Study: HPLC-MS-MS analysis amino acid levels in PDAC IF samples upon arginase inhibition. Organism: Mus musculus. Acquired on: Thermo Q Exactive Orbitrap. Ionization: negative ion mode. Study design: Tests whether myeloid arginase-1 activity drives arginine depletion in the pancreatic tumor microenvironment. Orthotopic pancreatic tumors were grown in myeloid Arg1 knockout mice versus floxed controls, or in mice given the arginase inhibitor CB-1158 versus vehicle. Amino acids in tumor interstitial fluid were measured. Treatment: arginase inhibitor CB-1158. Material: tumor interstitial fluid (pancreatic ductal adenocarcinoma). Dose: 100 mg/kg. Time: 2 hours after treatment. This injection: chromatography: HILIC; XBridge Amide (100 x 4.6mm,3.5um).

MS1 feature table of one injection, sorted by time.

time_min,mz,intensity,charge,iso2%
9.23,145.0511,1.2e5,-,-
9.23,129.0197,1.1e5,-,-
9.25,470.9882,6.4e5,-,-
9.25,141.7997,5.3e5,-,-
9.25,229.0120,2.8e5,-,-
9.25,99.0062,2.5e5,-,-
9.25,406.0024,1.5e5,-,-
9.25,252.0465,1.1e5,-,-
9.27,141.0277,8.0e5,-,-
9.27,141.0053,6.1e5,-,-
9.27,305.1669,1.7e5,-,-
9.27,223.1372,1.4e5,-,-
9.27,332.9973,1.2e5,-,-
9.27,387.2333,9.8e4,-,-
9.29,178.9636,1.1e5,-,-
9.29,210.0389,7.4e4,-,-
9.32,128.0046,7.2e5,-,-
9.32,141.3642,4.7e5,-,-
9.32,335.0339,4.2e5,-,-
9.32,140.2380,3.2e5,-,-
9.32,76.2577,2.4e5,-,-
9.32,446.9824,2.0e5,-,-
9.32,308.0310,1.8e5,-,-
9.32,468.9952,1.6e5,-,-
9.32,97.0263,1.2e5,-,-
9.32,117.9759,1.2e5,-,-
9.32,196.0589,9.6e4,-,-
9.34,141.3656,4.9e5,-,-
9.34,96.9600,2.5e5,-,-
9.34,212.0904,1.9e5,-,-
9.34,282.9482,1.8e5,-,-
9.34,96.7584,1.4e5,-,-
9.34,300.0492,1.0e5,-,-
9.34,386.8169,8.9e4,-,-
9.37,417.0372,2.5e5,-,-
9.37,200.9455,2.2e5,-,-
9.37,129.0058,1.5e5,-,-
9.37,223.0606,1.5e5,-,-
9.37,358.9952,6.8e4,-,-
9.39,124.0075,6.2e5,-,-
9.39,321.0807,4.1e5,-,-
9.39,200.9728,2.1e5,-,-
9.39,155.0327,1.7e5,-,-
9.39,333.0595,1.6e5,-,-
9.39,304.8319,1.4e5,-,-
9.39,386.9931,1.4e5,-,-
9.39,305.0829,1.2e5,-,-
9.39,305.0569,1.1e5,-,-
9.39,142.0662,9.7e4,-,-
9.39,125.0247,8.2e4,-,-
9.39,445.9874,6.0e4,-,-
9.41,140.2395,6.8e5,-,-
9.41,225.0615,2.1e5,-,-
9.41,221.4756,9.3e4,-,-
9.44,141.0372,6.9e5,-,-
9.44,140.6691,4.7e5,-,-
9.44,60.0190,1.1e5,-,-
9.44,311.0152,9.3e4,-,-
9.44,226.0278,8.0e4,-,-
9.46,223.0086,7.6e5,-,-
9.46,305.0049,7.1e5,-,-
9.46,253.0307,5.8e5,-,-
9.46,223.0347,3.6e5,-,-
9.46,82.0034,3.4e5,-,-
9.46,305.0466,2.8e5,-,-
9.46,364.9791,2.4e5,-,-
9.46,223.1102,2.1e5,-,-
9.46,210.0078,1.9e5,-,-
9.46,387.0598,1.9e5,-,-
9.46,155.0325,1.9e5,-,-
9.46,222.9320,1.6e5,-,-
9.48,280.9787,8.8e5,-,-
9.48,444.9853,5.0e5,-,-
9.48,97.0265,1.4e5,-,-
9.48,222.0621,1.1e5,-,-
9.48,132.9463,1.1e5,-,-
9.48,326.1110,9.0e4,-,-
9.48,403.0841,8.3e4,-,-
9.51,124.0075,8.1e5,-,-
9.51,282.9758,2.9e5,-,-
9.51,215.0329,2.6e5,-,-
9.51,181.0718,1.6e5,-,-
9.51,102.0196,7.6e4,-,-
9.51,82.0301,6.8e4,-,-
9.53,362.9821,7.2e5,-,-
9.53,141.0291,6.4e5,-,-
9.53,198.9755,6.2e5,-,-
9.53,127.9965,5.0e5,-,-
9.53,129.0198,1.2e5,-,-
9.53,472.0377,9.7e4,-,-
9.53,104.0353,9.4e4,-,-
9.53,127.0512,7.9e4,-,-
9.56,140.6708,4.7e5,-,-
9.56,172.0312,2.1e5,-,-
9.56,198.0750,2.0e5,-,-
9.56,223.0568,1.4e5,-,-
9.56,304.8359,1.4e5,-,-
9.56,223.0378,1.1e5,-,-
9.58,463.0125,1.2e5,-,-
9.58,219.1077,1.2e5,-,-
9.58,281.9823,9.7e4,-,-
9.60,473.3113,7.8e4,-,-
9.60,129.0393,7.3e4,-,-
9.63,276.9919,1.2e5,-,-
9.67,141.1924,6.6e5,-,-
9.67,140.8405,5.5e5,-,-
9.67,141.0307,4.0e5,-,-
9.70,128.0046,5.1e5,-,-
9.70,140.2411,4.2e5,-,-
9.70,82.0034,3.7e5,-,-
9.70,140.8981,2.0e5,-,-
9.70,129.0059,1.4e5,-,-
9.70,105.0458,1.1e5,-,-
9.70,252.0464,9.1e4,-,-
9.70,94.9251,8.7e4,-,-
9.72,120.0204,1.1e5,-,-
9.72,226.0276,8.7e4,-,-
9.72,117.2596,5.8e4,-,-
9.72,89.0544,4.6e4,-,-
9.74,417.3227,6.8e5,1,-
9.74,223.0110,5.4e5,-,-
9.74,305.0089,3.8e5,-,-
9.74,304.9946,1.3e5,-,-
9.74,363.9854,9.6e4,-,-
9.77,141.0375,9.0e5,-,-
9.77,141.1936,7.2e5,-,-
9.77,82.0034,2.9e5,-,-
9.77,389.2915,1.7e5,-,-
9.77,222.9820,1.6e5,-,-
9.77,381.0095,1.4e5,-,-
9.77,304.9621,1.2e5,-,-
9.77,305.0878,9.4e4,-,-
9.77,62.0214,8.6e4,-,-
9.77,77.0287,8.3e4,-,-
9.77,113.0552,7.5e4,-,-
9.77,64.8082,3.8e4,-,-
9.79,141.0553,1.4e5,-,-
9.79,445.9883,7.4e4,-,-
9.82,141.3642,3.8e5,-,-
9.82,131.0719,5.7e4,-,-
9.84,141.7994,3.5e5,-,-
9.84,223.3697,9.8e4,-,-
9.84,296.9526,7.6e4,-,-
9.84,303.2331,6.4e4,-,-
9.86,140.6690,4.1e5,-,-
9.86,141.1372,1.6e5,-,-
9.86,223.7122,7.3e4,-,-
9.88,141.8024,2.2e5,-,-
9.88,304.9997,2.0e5,-,-
9.88,141.0421,1.8e5,-,-
9.88,305.1652,1.4e5,-,-
9.88,387.2303,7.0e4,-,-
9.91,223.1088,1.6e5,-,-
9.91,140.9875,1.5e5,-,-
9.91,122.0227,1.3e5,-,-
9.91,222.9033,1.2e5,-,-
9.91,141.3686,1.2e5,-,-
9.93,195.0878,1.1e5,-,-
9.93,139.6454,7.9e4,-,-
9.96,140.2380,3.5e5,-,-
9.96,141.8015,3.3e5,-,-
9.96,82.0033,3.2e5,-,-
9.96,282.9579,2.1e5,-,-
9.96,142.0260,1.8e5,-,-
9.96,304.8768,1.6e5,-,-
9.96,364.9611,1.4e5,-,-
9.96,142.0158,1.3e5,-,-
9.96,223.1389,1.3e5,-,-
9.96,346.0192,1.3e5,-,-
9.96,197.0488,1.2e5,-,-
9.96,140.6111,8.1e4,-,-
9.96,123.0614,7.4e4,-,-
9.96,281.9823,7.0e4,-,-
9.98,140.2426,2.0e5,-,-
9.98,223.3699,6.1e4,-,-
10.00,427.0193,6.4e5,1,-
10.00,141.0308,3.1e5,-,-
10.00,140.8430,1.7e5,-,-
10.00,141.8047,1.1e5,-,-
10.03,263.0125,9.2e5,1,-
10.03,141.0772,9.0e5,-,-
10.03,141.0642,6.6e5,-,-
10.03,141.0386,3.5e5,-,-
10.03,181.0094,3.3e5,-,-
10.03,410.9879,2.8e5,-,-
10.03,492.9909,2.2e5,-,-
10.03,260.9757,2.1e5,-,-
10.03,442.9930,1.8e5,-,-
10.03,143.0347,1.2e5,-,-
10.03,446.9649,9.2e4,-,-
10.03,102.0560,8.8e4,-,-
10.03,269.0126,7.2e4,-,-
10.03,115.0595,6.9e4,-,-
10.03,97.0264,6.8e4,-,-
10.03,378.9565,5.4e4,-,-
10.03,337.2363,4.7e4,-,-
10.05,141.7991,2.7e5,-,-
10.05,156.9124,1.5e5,-,-
10.05,326.0003,1.4e5,-,-
10.05,141.0443,1.3e5,-,-
